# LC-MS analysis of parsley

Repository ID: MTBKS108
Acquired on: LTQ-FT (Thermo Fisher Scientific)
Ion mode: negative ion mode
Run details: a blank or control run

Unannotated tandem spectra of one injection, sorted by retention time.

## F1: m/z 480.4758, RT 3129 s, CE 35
(462.499 0.50)
(461.451 0.52)
(444.183 0.61)
(434.043 1.00)
(430.819 0.23)
(381.382 0.13)
(330.890 0.14)
(299.085 0.13)
(281.078 0.39)
(240.842 0.13)

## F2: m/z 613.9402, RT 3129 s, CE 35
(596.311 0.41)
(569.064 0.78)
(567.794 0.80)
(556.672 0.72)
(545.821 0.97)
(508.130 0.76)
(487.882 0.67)
(453.148 1.00)
(354.400 0.48)
(215.081 0.47)

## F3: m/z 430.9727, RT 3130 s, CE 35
(411.135 0.45)
(390.690 0.29)
(386.709 0.45)
(385.142 1.00)
(384.127 0.84)
(341.245 0.28)
(334.978 0.38)
(282.066 0.34)
(281.085 0.39)
(169.107 0.49)

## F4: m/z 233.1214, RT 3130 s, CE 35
(215.145 1.00)

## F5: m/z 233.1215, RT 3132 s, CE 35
(215.185 1.00)

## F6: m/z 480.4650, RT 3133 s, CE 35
(446.071 0.90)
(444.231 0.81)
(437.341 1.00)
(434.173 0.96)
(400.992 0.69)
(396.129 0.49)
(381.317 0.51)
(366.343 0.47)
(320.106 0.44)
(281.156 0.39)

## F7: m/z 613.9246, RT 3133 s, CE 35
(594.235 0.24)
(578.885 0.19)
(570.327 0.64)
(567.512 1.00)
(545.289 0.24)
(541.460 0.47)
(517.057 0.17)
(456.348 0.23)
(337.184 0.19)
(294.045 0.30)

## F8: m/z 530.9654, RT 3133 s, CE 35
(513.952 0.54)
(512.979 0.61)
(508.960 0.61)
(493.188 0.40)
(484.736 0.47)
(446.914 0.47)
(280.926 0.45)
(274.909 0.42)
(219.011 0.33)
(169.081 1.00)

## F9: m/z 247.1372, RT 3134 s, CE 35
(229.095 1.00)

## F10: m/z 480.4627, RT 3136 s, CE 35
(471.368 0.35)
(463.106 0.42)
(460.301 0.24)
(452.116 0.23)
(440.883 0.20)
(436.393 1.00)
(435.192 0.30)
(408.914 0.28)
(406.781 0.47)
(395.213 0.27)

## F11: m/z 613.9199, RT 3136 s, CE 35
(601.053 0.95)
(596.972 0.49)
(596.052 1.00)
(574.123 0.46)
(569.815 0.68)
(552.499 0.82)
(545.708 0.66)
(541.521 0.59)
(361.267 0.55)
(326.888 0.87)

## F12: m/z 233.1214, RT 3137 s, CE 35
(215.100 1.00)

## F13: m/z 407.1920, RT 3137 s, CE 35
(389.084 0.93)
(384.707 0.17)
(378.827 0.37)
(370.798 0.34)
(364.029 0.16)
(362.906 0.48)
(361.252 1.00)
(338.996 0.37)
(311.065 0.49)
(293.168 0.18)

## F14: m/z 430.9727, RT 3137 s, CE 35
(421.997 0.56)
(413.277 0.27)
(411.244 0.26)
(409.972 0.29)
(387.192 0.80)
(385.996 0.40)
(385.179 1.00)
(362.888 0.23)
(333.863 0.22)
(331.194 0.26)

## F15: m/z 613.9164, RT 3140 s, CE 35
(603.568 0.22)
(595.751 0.57)
(594.652 0.23)
(593.905 0.75)
(592.173 0.36)
(570.130 0.77)
(568.036 1.00)
(436.833 0.28)
(421.939 0.20)
(394.766 0.20)

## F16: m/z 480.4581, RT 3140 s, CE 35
(462.325 0.85)
(445.002 0.54)
(436.178 0.72)
(435.092 0.30)
(433.879 1.00)
(422.114 0.40)
(332.057 0.59)
(331.203 0.64)
(280.969 0.37)
(218.965 0.35)

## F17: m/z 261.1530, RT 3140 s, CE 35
(243.137 1.00)
(215.042 0.04)

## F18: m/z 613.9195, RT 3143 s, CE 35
(605.616 0.31)
(593.641 0.50)
(572.188 0.36)
(571.249 0.36)
(569.716 1.00)
(567.926 0.29)
(466.026 0.32)
(452.953 0.42)
(398.007 0.31)
(367.291 0.37)

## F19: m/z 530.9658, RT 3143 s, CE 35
(513.232 0.48)
(512.263 1.00)
(490.913 0.97)
(485.045 0.71)
(448.047 0.36)
(446.724 0.34)
(427.474 0.40)
(380.895 0.33)
(280.931 0.65)
(171.141 0.63)

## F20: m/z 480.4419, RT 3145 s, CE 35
(470.777 0.84)
(462.977 1.00)
(461.850 0.76)
(444.112 0.55)
(435.905 0.58)
(418.721 0.37)
(381.802 0.71)
(331.143 0.66)
(280.838 0.91)
(169.137 0.88)

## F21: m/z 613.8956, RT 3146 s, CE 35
(604.507 1.00)
(594.000 0.36)
(573.049 0.71)
(569.199 0.89)
(568.056 0.35)
(551.421 0.42)
(509.418 0.38)
(474.508 0.64)
(434.829 0.40)
(357.217 0.44)

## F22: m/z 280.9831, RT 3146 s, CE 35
(265.241 0.86)
(263.151 1.00)
(239.175 0.03)
(237.098 0.56)
(235.138 0.26)
(211.103 0.05)
(195.009 0.03)
(192.932 0.04)
(188.886 0.04)
(179.080 0.03)

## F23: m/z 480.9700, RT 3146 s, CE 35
(462.474 0.37)
(461.078 0.23)
(458.357 0.34)
(445.052 0.12)
(434.999 1.00)
(422.166 0.19)
(414.733 0.12)
(400.961 0.13)
(333.174 0.28)
(237.822 0.11)

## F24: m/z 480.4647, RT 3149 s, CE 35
(462.019 0.58)
(451.071 0.26)
(436.210 0.25)
(435.087 1.00)
(433.986 0.37)
(413.287 0.17)
(384.215 0.30)
(331.268 0.24)
(283.827 0.15)
(280.901 0.39)

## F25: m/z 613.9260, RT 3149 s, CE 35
(596.440 0.91)
(595.356 0.44)
(594.058 0.42)
(578.028 0.44)
(575.335 0.25)
(569.701 1.00)
(567.909 0.63)
(522.260 0.31)
(518.481 0.45)
(503.886 0.38)

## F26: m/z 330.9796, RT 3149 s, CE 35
(313.147 1.00)
(303.038 0.10)
(295.344 0.10)
(294.315 0.06)
(286.970 0.31)
(284.985 0.26)
(273.295 0.07)
(269.216 0.16)
(267.067 0.10)
(234.928 0.15)

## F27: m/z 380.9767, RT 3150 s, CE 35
(363.172 1.00)
(362.069 0.29)
(361.122 0.18)
(353.047 0.20)
(337.033 0.67)
(335.269 0.31)
(321.120 0.13)
(284.882 0.13)
(272.015 0.15)
(231.151 0.12)

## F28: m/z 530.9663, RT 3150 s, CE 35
(522.064 0.16)
(513.018 0.19)
(495.100 0.49)
(485.057 1.00)
(443.420 0.10)
(435.212 0.32)
(382.292 0.32)
(281.089 0.17)
(257.148 0.12)
(232.027 0.12)

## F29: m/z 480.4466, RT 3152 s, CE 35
(463.012 0.26)
(461.951 0.77)
(460.916 0.28)
(444.489 0.26)
(436.108 0.34)
(435.115 0.27)
(433.961 0.57)
(389.117 0.55)
(281.084 1.00)
(231.178 0.25)

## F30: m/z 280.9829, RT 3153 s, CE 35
(265.058 1.00)
(263.124 0.44)
(261.147 0.06)
(239.055 0.04)
(237.033 0.40)
(235.078 0.22)
(223.217 0.03)
(98.944 0.04)

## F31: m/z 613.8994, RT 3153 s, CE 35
(596.338 0.40)
(595.313 0.64)
(593.999 0.43)
(577.680 0.55)
(574.825 0.33)
(570.195 0.44)
(567.613 1.00)
(522.928 0.47)
(467.358 0.43)
(443.998 0.52)

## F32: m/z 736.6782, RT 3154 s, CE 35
(719.283 0.34)
(693.850 0.52)
(691.939 1.00)
(677.222 0.24)
(673.631 0.53)
(648.272 0.56)
(616.483 0.49)
(601.151 0.23)
(567.737 0.53)
(359.268 0.39)

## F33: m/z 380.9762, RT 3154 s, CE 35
(363.136 0.38)
(362.220 0.76)
(360.967 0.39)
(354.362 0.20)
(341.158 0.28)
(337.229 0.83)
(336.305 0.69)
(334.995 1.00)
(327.302 0.30)
(321.229 0.29)

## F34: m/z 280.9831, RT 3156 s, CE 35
(265.120 1.00)
(263.065 0.99)
(237.117 0.45)
(235.051 0.15)
(220.997 0.06)
(219.171 0.04)

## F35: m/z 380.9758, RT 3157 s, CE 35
(362.955 1.00)
(362.199 0.49)
(353.151 0.20)
(350.233 0.21)
(337.136 0.36)
(319.124 0.22)
(313.056 0.24)
(312.160 0.24)
(310.275 0.44)
(219.034 0.39)

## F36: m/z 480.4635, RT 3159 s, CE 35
(462.725 0.93)
(453.167 0.40)
(444.294 0.52)
(436.292 1.00)
(435.228 0.85)
(434.295 0.95)
(412.925 0.67)
(343.194 0.34)
(331.056 0.49)
(281.308 0.36)

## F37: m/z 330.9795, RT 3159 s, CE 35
(313.318 1.00)
(310.812 0.06)
(303.276 0.09)
(295.261 0.28)
(287.237 0.18)
(284.983 0.70)
(269.239 0.16)
(234.898 0.10)
(199.062 0.08)
(183.121 0.07)

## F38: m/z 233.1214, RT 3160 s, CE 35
(217.170 0.03)
(215.191 1.00)

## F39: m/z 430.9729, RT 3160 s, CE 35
(412.200 0.30)
(410.924 0.18)
(388.479 0.21)
(387.322 0.62)
(385.106 1.00)
(384.055 0.30)
(369.310 0.26)
(343.200 0.26)
(281.108 0.37)
(275.345 0.31)

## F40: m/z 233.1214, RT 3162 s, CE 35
(215.105 1.00)

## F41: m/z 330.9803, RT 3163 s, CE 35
(314.858 0.08)
(313.300 1.00)
(312.350 0.24)
(295.272 0.18)
(290.998 0.07)
(288.315 0.16)
(286.917 0.31)
(284.947 0.47)
(269.306 0.09)
(235.043 0.22)

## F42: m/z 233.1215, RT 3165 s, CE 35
(215.166 1.00)

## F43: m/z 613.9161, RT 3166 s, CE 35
(592.212 0.56)
(585.807 0.36)
(581.264 0.94)
(577.840 0.46)
(570.083 1.00)
(563.542 0.32)
(527.433 0.39)
(517.672 0.64)
(383.130 0.42)
(325.338 0.35)

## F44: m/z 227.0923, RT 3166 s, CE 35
(211.123 0.04)
(209.123 1.00)
(206.974 0.04)
(182.985 0.64)
(165.081 0.09)
(143.150 0.05)
(139.072 0.90)

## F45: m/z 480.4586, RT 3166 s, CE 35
(461.988 0.81)
(459.928 0.17)
(436.121 1.00)
(419.250 0.16)
(412.881 0.25)
(411.965 0.28)
(384.340 0.25)
(335.960 0.16)
(281.200 0.39)
(271.970 0.18)

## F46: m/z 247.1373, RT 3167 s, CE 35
(231.100 0.03)
(229.188 1.00)

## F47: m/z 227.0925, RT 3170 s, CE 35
(210.880 0.08)
(209.032 0.94)
(206.998 0.04)
(183.072 0.77)
(165.062 0.07)
(139.119 1.00)

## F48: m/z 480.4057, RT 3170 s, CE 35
(462.014 1.00)
(444.222 0.33)
(437.430 0.56)
(435.528 0.35)
(434.069 0.41)
(419.146 0.27)
(418.190 0.23)
(385.166 0.23)
(384.173 0.29)
(280.945 0.26)

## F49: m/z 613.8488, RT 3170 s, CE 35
(595.805 1.00)
(571.064 0.50)
(569.983 0.95)
(568.151 0.72)
(567.054 0.54)
(555.378 0.31)
(545.853 0.81)
(526.864 0.74)
(497.718 0.54)
(381.447 0.90)

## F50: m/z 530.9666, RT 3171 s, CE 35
(512.953 0.88)
(487.428 1.00)
(473.097 0.43)
(458.871 0.41)
(411.365 0.96)
(395.148 0.91)
(381.036 0.75)
(357.156 0.45)
(346.083 0.63)
(281.002 0.53)

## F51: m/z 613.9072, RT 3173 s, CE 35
(597.943 0.28)
(596.012 0.32)
(577.164 0.37)
(573.399 0.19)
(567.423 1.00)
(555.964 0.43)
(551.315 0.27)
(525.645 0.16)
(499.441 0.66)
(434.960 0.15)

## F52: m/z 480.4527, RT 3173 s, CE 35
(463.212 0.37)
(461.897 1.00)
(459.939 0.51)
(442.086 0.46)
(435.120 0.86)
(433.885 0.69)
(431.127 0.37)
(418.196 0.32)
(411.996 0.70)
(330.824 0.31)

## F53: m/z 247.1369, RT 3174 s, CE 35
(229.082 1.00)

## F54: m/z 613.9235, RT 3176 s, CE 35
(604.887 1.00)
(594.046 0.62)
(583.608 0.26)
(576.508 0.78)
(567.963 0.49)
(534.350 0.20)
(529.719 0.48)
(516.545 0.22)
(510.315 0.58)
(481.075 0.23)

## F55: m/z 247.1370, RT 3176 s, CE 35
(229.198 1.00)

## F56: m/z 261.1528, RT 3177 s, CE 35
(243.174 1.00)

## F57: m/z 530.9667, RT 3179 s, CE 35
(513.734 0.50)
(513.133 0.69)
(485.080 0.71)
(471.972 0.46)
(470.955 0.64)
(451.256 0.65)
(429.325 0.53)
(385.220 0.44)
(330.961 0.78)
(269.131 1.00)

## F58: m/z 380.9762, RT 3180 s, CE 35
(372.393 0.59)
(363.279 0.62)
(361.076 0.42)
(352.960 0.68)
(344.939 1.00)
(337.242 0.55)
(335.285 0.31)
(334.275 0.34)
(262.304 0.48)
(169.044 0.70)

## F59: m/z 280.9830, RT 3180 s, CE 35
(266.145 0.03)
(265.096 0.99)
(263.042 1.00)
(253.121 0.07)
(241.288 0.03)
(237.037 0.49)
(235.026 0.35)
(218.180 0.04)
(199.122 0.04)

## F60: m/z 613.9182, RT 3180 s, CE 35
(600.171 0.35)
(595.368 0.81)
(593.985 0.58)
(571.567 0.22)
(560.509 0.41)
(553.020 0.18)
(473.135 1.00)
(466.115 0.25)
(375.307 0.46)
(355.339 0.18)
